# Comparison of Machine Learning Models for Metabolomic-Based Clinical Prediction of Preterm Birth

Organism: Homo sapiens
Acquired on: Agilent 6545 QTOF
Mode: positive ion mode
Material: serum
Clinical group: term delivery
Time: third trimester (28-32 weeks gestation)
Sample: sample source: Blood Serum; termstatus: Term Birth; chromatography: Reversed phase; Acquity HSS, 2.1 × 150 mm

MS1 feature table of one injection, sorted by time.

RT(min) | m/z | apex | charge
10.75 | 684.960 | 1.3e3 | -
10.76 | 508.374 | 1.2e3 | 1
10.76 | 450.814 | 5.1e3 | 2
10.76 | 448.336 | 9.9e2 | 2
10.77 | 333.238 | 9.8e2 | -
10.77 | 331.187 | 1.4e3 | -
10.78 | 453.292 | 7.4e3 | -
10.78 | 883.594 | 1.4e3 | 1
10.80 | 465.244 | 2.6e3 | 1
10.80 | 281.171 | 1.4e3 | -
10.81 | 665.425 | 2.1e3 | 2
10.81 | 663.449 | 1.3e3 | -
10.82 | 567.348 | 2.6e3 | 1
10.83 | 546.375 | 2.9e3 | -
10.83 | 662.947 | 1.7e3 | 1
10.84 | 548.352 | 6.8e3 | 1
10.84 | 295.166 | 1.3e3 | -
10.85 | 409.197 | 2.8e3 | 1
10.86 | 545.874 | 4.8e3 | -
10.87 | 543.396 | 1.2e3 | 2
10.87 | 548.853 | 3.4e3 | -
10.88 | 431.279 | 4.7e3 | 2
10.89 | 379.187 | 4.3e3 | 1
10.89 | 643.412 | 2.5e3 | 1
10.89 | 649.448 | 2.8e3 | 1
10.90 | 428.800 | 2.6e3 | 2
10.90 | 834.612 | 1.0e3 | -
10.90 | 640.934 | 2.3e3 | 2
10.90 | 140.068 | 1.8e3 | -
10.90 | 643.914 | 1.7e3 | 2
10.90 | 351.250 | 1.0e3 | 1
10.91 | 331.187 | 7.3e3 | 1
10.91 | 345.239 | 6.5e3 | 1
10.91 | 567.348 | 2.3e3 | -
10.91 | 269.246 | 2.0e3 | 1
10.91 | 344.226 | 1.2e3 | -
10.91 | 309.205 | 1.0e3 | -
10.91 | 326.231 | 1.0e3 | -
10.91 | 644.492 | 9.8e2 | -
10.92 | 490.335 | 2.3e3 | 1
10.92 | 695.395 | 2.2e3 | 1
10.92 | 517.273 | 1.3e3 | 1
10.92 | 365.205 | 1.0e3 | -
10.93 | 339.156 | 4.1e3 | 1
10.93 | 839.568 | 2.1e3 | -
10.93 | 124.964 | 1.2e3 | -
10.93 | 465.244 | 2.2e3 | 1
10.93 | 369.127 | 1.8e3 | 1
10.94 | 57.069 | 1.2e3 | -
10.96 | 371.218 | 1.4e3 | -
10.96 | 523.861 | 4.8e3 | 2
10.96 | 324.216 | 2.9e3 | -
10.96 | 409.197 | 1.9e3 | 1
10.96 | 411.092 | 1.7e3 | 1
10.97 | 205.086 | 1.2e3 | -
10.98 | 521.383 | 1.0e3 | -
10.99 | 526.339 | 5.4e3 | 2
11.01 | 621.399 | 3.0e3 | 2
11.01 | 618.921 | 2.7e3 | -
11.03 | 331.187 | 6.2e3 | 1
11.03 | 619.422 | 1.9e3 | -
11.04 | 379.187 | 5.3e3 | 1
11.04 | 795.542 | 2.3e3 | 1
11.04 | 505.329 | 1.0e3 | -
11.05 | 353.207 | 4.5e3 | 1
11.05 | 547.378 | 1.2e3 | -
11.06 | 502.349 | 2.4e3 | 2
11.06 | 349.176 | 6.0e3 | 1
11.06 | 504.827 | 3.0e3 | -
11.06 | 409.265 | 2.6e3 | 1
11.08 | 504.326 | 5.5e3 | -
11.08 | 503.353 | 1.7e3 | -
11.09 | 305.246 | 2.2e3 | 1
11.09 | 605.421 | 1.2e3 | -
11.09 | 501.848 | 4.5e3 | -
11.09 | 350.304 | 1.1e3 | -
11.10 | 459.327 | 2.7e3 | 1
11.12 | 415.301 | 4.7e3 | 1
11.12 | 599.386 | 3.5e3 | 2
11.12 | 597.410 | 1.9e3 | -
11.13 | 283.223 | 6.7e3 | 1
11.13 | 297.239 | 1.3e3 | -
11.14 | 371.276 | 5.8e3 | 1
11.14 | 596.908 | 2.8e3 | -
11.14 | 186.583 | 1.0e3 | -
11.15 | 694.445 | 1.0e3 | 2
11.19 | 482.313 | 4.3e3 | 2
11.21 | 751.515 | 1.9e3 | 1
11.21 | 361.176 | 1.6e3 | 1
11.22 | 577.372 | 3.4e3 | 2
11.22 | 574.895 | 3.0e3 | 1
11.22 | 480.336 | 1.8e3 | -
11.24 | 581.364 | 1.9e3 | -
11.25 | 479.835 | 3.3e3 | -
11.25 | 575.396 | 1.9e3 | -
11.26 | 299.197 | 4.1e3 | 1
11.26 | 277.215 | 2.0e3 | -
11.27 | 669.955 | 1.3e3 | 2
11.27 | 672.433 | 1.2e3 | 2
11.28 | 349.176 | 1.0e3 | -
11.30 | 479.260 | 1.1e3 | 1
11.32 | 396.309 | 2.2e3 | 1
11.32 | 439.187 | 1.2e3 | 1
11.32 | 351.251 | 1.1e3 | -
11.33 | 375.248 | 1.9e3 | -
11.35 | 555.359 | 3.0e3 | 1
11.35 | 509.307 | 2.6e3 | 1
11.35 | 331.223 | 1.5e3 | 1
11.35 | 457.821 | 2.3e3 | 1
11.35 | 321.239 | 1.5e3 | -
11.35 | 524.368 | 1.4e3 | 1
11.35 | 361.176 | 1.3e3 | -
11.36 | 460.299 | 3.0e3 | 2
11.36 | 555.861 | 2.2e3 | 2
11.38 | 552.882 | 3.1e3 | 2
11.38 | 647.942 | 1.5e3 | 2
11.38 | 458.323 | 1.2e3 | -
11.40 | 650.420 | 1.6e3 | 2
11.40 | 707.489 | 1.1e3 | -
11.43 | 649.447 | 1.0e3 | -
11.45 | 313.213 | 2.7e3 | 1
11.45 | 600.466 | 1.0e3 | -
11.45 | 479.260 | 4.8e3 | 1
11.46 | 305.246 | 2.2e3 | 1
11.47 | 350.304 | 2.8e3 | 1
11.47 | 605.421 | 1.2e3 | 1
11.47 | 723.427 | 1.1e3 | -
11.47 | 625.929 | 1.6e3 | 1
11.47 | 628.407 | 1.5e3 | -
11.48 | 435.808 | 1.1e3 | -
11.49 | 561.396 | 1.5e3 | -
11.49 | 556.440 | 1.2e3 | -
11.51 | 533.346 | 2.6e3 | 2
11.51 | 530.869 | 2.4e3 | 2
11.51 | 353.172 | 1.3e3 | -
11.52 | 303.230 | 4.2e3 | 1
11.52 | 626.430 | 1.0e3 | -
11.53 | 348.288 | 1.9e3 | 1
11.53 | 512.413 | 1.2e3 | -
11.53 | 517.369 | 1.2e3 | 1
11.53 | 182.961 | 1.1e3 | -
11.53 | 743.396 | 1.0e3 | 1
11.53 | 223.987 | 1.2e3 | -
11.54 | 438.286 | 1.7e3 | -
11.54 | 233.189 | 1.2e3 | -
11.57 | 512.502 | 3.9e3 | 1
11.57 | 473.343 | 1.4e3 | -
11.58 | 429.317 | 1.4e3 | 1
11.63 | 606.895 | 1.1e3 | 2
11.63 | 511.333 | 2.2e3 | -
11.63 | 603.916 | 1.6e3 | 2
11.64 | 508.856 | 2.0e3 | 2
11.65 | 146.980 | 7.1e3 | -
11.65 | 315.228 | 5.0e3 | 1
11.65 | 431.275 | 1.9e3 | -
11.65 | 606.393 | 1.4e3 | 1
11.65 | 331.223 | 1.3e3 | 1
11.66 | 511.835 | 1.2e3 | 2
11.70 | 329.243 | 1.4e3 | 1
11.73 | 493.275 | 4.8e3 | 1
11.77 | 315.228 | 4.0e3 | 1
11.77 | 297.239 | 2.3e3 | 1
11.77 | 341.265 | 1.5e3 | 1
11.77 | 581.902 | 1.4e3 | 2
11.77 | 385.291 | 1.2e3 | -
11.79 | 481.348 | 1.9e3 | 1
11.79 | 584.380 | 1.3e3 | 2
11.79 | 199.169 | 3.3e3 | 1
11.79 | 304.247 | 9.7e2 | -
11.80 | 111.116 | 2.0e3 | -
11.81 | 486.842 | 1.4e3 | 2
11.82 | 332.278 | 1.0e3 | -
11.83 | 489.320 | 1.5e3 | -
11.83 | 313.233 | 1.2e3 | -
11.85 | 359.150 | 1.0e3 | -
11.90 | 562.367 | 1.3e3 | 2
11.90 | 466.533 | 2.7e3 | -
11.91 | 103.955 | 4.4e3 | -
11.91 | 609.395 | 1.3e3 | 1
11.92 | 507.363 | 1.2e3 | 1
11.92 | 347.194 | 1.0e3 | -
11.93 | 335.150 | 3.9e3 | 1
11.93 | 329.244 | 3.2e3 | 1
11.94 | 279.231 | 9.9e2 | -
11.94 | 473.286 | 4.5e3 | 1
11.94 | 496.361 | 1.2e3 | 1
11.95 | 352.320 | 1.0e3 | -
11.95 | 559.889 | 1.3e3 | 1
11.98 | 317.244 | 9.9e2 | -
11.98 | 540.533 | 5.5e3 | 1
11.98 | 355.280 | 1.8e3 | -
11.99 | 421.254 | 1.1e3 | 1
12.00 | 311.254 | 3.0e3 | -
12.01 | 350.304 | 9.8e2 | -
12.03 | 751.458 | 1.6e3 | 1
12.03 | 273.220 | 1.0e3 | -
12.04 | 489.353 | 6.2e3 | 1
12.04 | 327.228 | 5.0e3 | 1
12.04 | 460.362 | 3.3e3 | 1
12.04 | 531.364 | 2.5e3 | 1
